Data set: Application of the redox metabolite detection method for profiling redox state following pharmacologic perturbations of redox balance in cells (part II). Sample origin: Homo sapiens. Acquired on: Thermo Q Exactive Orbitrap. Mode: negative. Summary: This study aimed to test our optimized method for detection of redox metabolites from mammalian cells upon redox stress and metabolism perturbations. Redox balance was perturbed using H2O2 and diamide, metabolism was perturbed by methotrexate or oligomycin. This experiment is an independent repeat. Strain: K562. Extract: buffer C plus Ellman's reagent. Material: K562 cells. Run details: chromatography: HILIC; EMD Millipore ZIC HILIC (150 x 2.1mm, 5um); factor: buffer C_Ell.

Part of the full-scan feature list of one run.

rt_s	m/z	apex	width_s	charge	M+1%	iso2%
514	394.966	8.5e6	4	1	16	8
514	308.099	3.9e6	13	1	12	2
514	98.967	3.8e6	15	-	-	-
514	226.013	3.1e6	19	1	12	42
514	85.030	2.1e6	30	-	-	-
514	215.044	1.3e6	13	-	-	-
516	367.106	3.3e6	30	1	16	3
516	366.110	1.0e6	13	-	-	-
518	118.051	8.7e6	13	1	4	-
518	71.014	3.6e6	19	-	-	-
520	292.073	1.1e7	11	1	8	34
520	121.030	3.4e6	9	-	-	-
522	242.080	8.4e6	12	1	8	1
523	154.062	1.2e7	21	1	7	-
523	256.096	3.6e6	11	1	10	2
523	197.022	3.0e6	13	1	5	-
523	288.120	1.1e6	10	1	11	-
524	318.096	1.3e7	12	1	10	2
524	328.117	1.5e6	12	1	13	-
525	171.007	1.6e7	13	1	3	-
525	387.166	4.2e6	9	1	13	3
525	101.024	2.4e6	21	-	-	-
525	119.035	1.0e6	15	-	-	-
527	130.051	2.4e7	13	1	5	-
527	88.040	1.2e7	11	1	3	-
527	130.062	8.4e6	13	1	4	-
527	310.126	3.5e6	13	1	11	2
527	128.035	2.4e6	34	-	-	-
528	310.115	2.2e6	12	1	15	3
531	165.041	2.7e7	15	1	5	-
531	353.090	2.2e6	13	1	13	4
531	168.013	1.2e6	15	-	-	-
533	88.040	4.8e6	9	-	-	-
533	119.035	1.5e6	9	1	6	-
535	101.024	3.8e6	11	1	5	-
535	295.043	3.0e6	14	1	9	8
538	139.985	4.5e7	15	1	2	9
538	89.024	8.4e6	36	1	4	-
538	71.014	6.2e6	24	1	3	-
538	113.024	5.9e6	26	1	5	-
538	179.056	4.9e6	26	-	-	-
538	85.030	2.0e6	17	-	-	-
538	143.035	1.6e6	26	1	8	-
539	346.057	2.0e6	11	1	10	-
539	348.107	2.0e6	9	1	13	2
540	147.030	1.1e7	41	-	-	-
540	168.043	3.3e6	13	-	-	-
540	206.031	2.6e6	47	-	-	-
540	472.064	2.3e6	12	1	15	12
540	161.046	1.8e6	26	-	-	-
540	119.035	1.7e6	13	-	-	-
540	127.051	1.5e6	6	-	-	-
542	331.072	5.1e7	14	1	11	4
542	128.035	5.4e6	9	-	-	-
542	121.030	4.2e6	24	-	-	-
542	272.089	3.6e6	19	1	12	-
542	353.054	1.3e6	14	1	13	-
543	325.126	6.6e6	8	1	14	2
544	191.020	1.5e7	56	-	-	-
544	165.020	1.1e7	34	1	9	-
544	662.105	7.9e6	11	1	29	5
544	540.054	4.9e6	11	1	16	4
544	319.079	2.2e6	6	1	10	-
544	337.089	1.6e6	6	1	11	-
544	383.101	1.3e6	6	1	13	-
544	313.113	1.2e6	7	-	-	-
546	145.062	1.4e8	11	1	5	-
546	195.051	3.9e7	13	1	6	-
546	127.051	9.8e6	11	1	7	-
546	167.044	1.4e6	11	-	-	-
548	128.035	7.3e6	9	1	6	-
548	371.084	5.4e6	10	1	14	3
548	379.070	1.5e6	26	-	-	-
550	456.087	3.5e6	27	-	-	-
550	365.037	1.5e6	19	-	-	-
550	838.141	1.3e6	9	1	31	-
553	189.004	1.8e6	32	-	-	-
555	124.007	7.6e7	13	1	2	6
555	249.022	3.1e6	11	1	1	9
555	322.022	1.5e6	23	1	5	2
555	499.052	1.5e6	9	1	21	23
557	300.040	3.4e7	12	1	10	5
557	175.017	1.9e7	17	-	-	-
557	175.032	1.9e7	15	-	-	-
557	131.046	1.2e7	11	1	6	-
557	175.014	8.8e6	15	-	-	-
557	175.000	3.3e6	17	-	-	-
557	113.036	1.9e6	15	-	-	-
557	271.004	1.6e6	14	-	-	-
559	174.017	8.1e6	24	-	-	-
559	174.962	3.7e6	15	-	-	-
559	86.001	1.2e6	17	-	-	-
561	175.025	3.0e9	19	1	7	1
561	351.058	1.2e8	16	1	13	3
561	115.004	7.5e7	17	1	4	1
561	375.004	1.7e6	13	1	5	1
561	358.047	1.5e6	21	-	-	-
561	157.014	1.1e6	17	-	-	-
563	175.033	2.0e7	11	-	-	-
563	87.009	1.3e7	19	-	-	-
563	71.014	4.1e6	19	-	-	-
563	112.988	1.5e6	26	-	-	-
565	359.043	7.1e6	21	1	15	-
565	373.040	6.4e6	18	1	15	-
565	127.004	5.3e6	19	-	-	-
565	175.037	4.8e6	15	-	-	-
565	175.086	3.7e6	13	-	-	-
565	73.030	1.0e6	15	-	-	-
568	254.991	6.5e6	8	1	6	-
568	135.030	3.4e6	17	-	-	-
568	315.013	1.7e6	8	1	10	-
570	175.035	7.8e6	19	-	-	-
570	406.010	3.2e6	9	1	17	2
570	229.977	1.6e6	9	1	11	1
574	367.053	9.0e6	15	1	14	-
574	74.025	4.6e6	15	-	-	-
574	534.123	3.0e6	9	1	17	5
574	134.047	2.6e6	13	-	-	-
574	385.063	2.3e6	31	1	17	5
574	390.082	1.8e6	11	1	15	5
576	165.020	1.0e7	39	1	9	-
576	214.049	9.0e6	11	-	-	-
576	121.030	3.5e6	13	1	9	-
578	280.036	3.1e6	10	1	5	2
578	130.051	2.7e6	6	-	-	-
578	168.043	1.5e6	9	-	-	-
580	96.970	2.8e7	15	-	-	-
580	182.059	2.5e7	15	1	6	-
580	244.059	2.4e7	12	1	7	1
580	329.113	5.7e6	9	1	11	2
580	122.985	2.5e6	15	-	-	-
580	152.012	1.6e6	15	-	-	-
580	358.092	1.1e6	15	1	18	-
580	154.028	1.0e6	13	-	-	-
583	146.046	1.5e8	13	1	6	1
583	174.041	1.1e8	13	1	4	1
583	128.035	1.8e7	13	1	6	-
583	102.056	8.2e6	11	1	6	-
583	350.074	4.5e6	12	1	13	-
583	114.020	1.1e6	15	-	-	-
587	147.030	3.6e6	9	-	-	-
590	686.125	2.1e6	13	1	31	11
593	503.055	7.9e7	14	1	20	8
593	304.061	3.5e7	13	1	11	4
593	153.997	3.0e7	15	1	7	4
593	132.030	2.6e7	13	1	5	1
593	251.024	1.8e6	12	2	19	-
595	171.007	1.1e7	13	1	3	-
595	347.039	3.5e6	9	1	11	6
599	426.023	3.5e6	16	1	11	-
602	487.101	3.1e6	11	1	16	3
602	428.027	1.4e6	11	1	12	-
602	91.022	1.0e6	79	-	-	-
604	135.030	4.8e6	26	-	-	-
606	210.029	2.1e7	13	1	4	1
606	78.959	5.1e6	13	-	-	-
606	421.065	4.2e6	9	1	7	2
606	192.018	2.3e6	13	-	-	-
608	277.944	1.4e7	14	-	-	-
608	302.534	4.4e6	13	2	20	-
608	279.940	1.2e6	13	1	9	3
609	606.076	3.8e7	13	1	19	5
610	117.019	6.6e6	13	1	4	-
610	613.143	3.8e6	13	1	22	6
612	273.038	1.8e6	13	1	8	6
613	129.020	5.0e6	43	-	-	-
613	361.018	2.3e6	10	1	9	4
613	128.035	2.2e6	9	-	-	-
613	121.030	1.7e6	15	-	-	-
613	168.991	1.5e6	13	-	-	-
619	94.981	1.5e6	17	-	-	-
619	253.050	1.3e6	10	1	7	3
621	209.031	3.0e6	43	-	-	-
623	191.020	1.4e7	50	1	7	-
623	147.030	9.5e6	30	1	5	4
623	129.019	7.5e6	17	1	6	1
623	401.058	1.2e6	20	1	17	4
626	145.014	3.3e6	13	1	5	2
626	101.024	1.9e6	15	1	5	-
626	383.048	1.2e6	20	-	-	-
628	163.025	2.0e6	13	1	6	-
628	75.009	1.4e6	9	-	-	-
630	96.970	3.0e6	7	-	-	-
632	229.012	1.3e6	18	1	7	2
634	78.959	4.4e6	7	-	-	-
635	245.972	6.8e6	12	1	8	4
638	512.823	2.7e6	12	-	-	-
639	96.970	4.6e7	13	1	0	1
639	176.936	2.4e7	22	-	-	-
639	78.959	7.3e6	15	-	-	-
639	292.924	6.8e6	17	-	-	-
639	135.030	5.4e6	13	-	-	-
639	414.847	3.2e6	11	1	5	2
639	314.906	2.7e6	15	-	-	-
639	480.983	2.4e6	19	1	12	3
639	158.926	1.4e6	22	-	-	-
640	412.883	2.1e6	15	-	-	-
641	194.947	3.8e7	22	1	0	2
641	333.060	2.2e6	12	1	11	3
641	105.019	2.2e6	6	-	-	-
